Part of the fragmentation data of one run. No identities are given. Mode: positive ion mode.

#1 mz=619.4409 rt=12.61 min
strong (>30%): 619.4377
medium (5-30%): 540.0063 477.9925 158.9659 617.5289 616.5848 413.9766 617.4549
weak (<5%): 558.0199 617.4959 135.0042

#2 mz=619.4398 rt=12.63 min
strong (>30%): 619.4385
medium (5-30%): 540.0054 477.9886 616.5899 617.4554 393.9737 413.9803 558.0194
weak (<5%): 455.9846

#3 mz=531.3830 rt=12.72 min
strong (>30%): 531.3884
medium (5-30%): 158.9636 226.9495 529.3577

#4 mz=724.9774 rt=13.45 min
strong (>30%): 701.9606 703.9589
medium (5-30%): 711.9579 713.9559 702.9623 681.9543 602.0237 582.0137
weak (<5%): 724.9725 683.9523 704.9682 622.0289 712.9476

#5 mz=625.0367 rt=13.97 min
strong (>30%): 622.0295
medium (5-30%): 623.0322 540.0065
weak (<5%): 477.9895 558.0179 475.9934 455.9886 393.9714

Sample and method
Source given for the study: food metagenome
Instrument: maXis
Method: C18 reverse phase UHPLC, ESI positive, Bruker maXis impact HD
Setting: solid material, frozen
Material: Turkey_NFS
Extract: ethanol-water (19:1)
Study: GFOP - Food - Beverage - Data set 1
Keywords: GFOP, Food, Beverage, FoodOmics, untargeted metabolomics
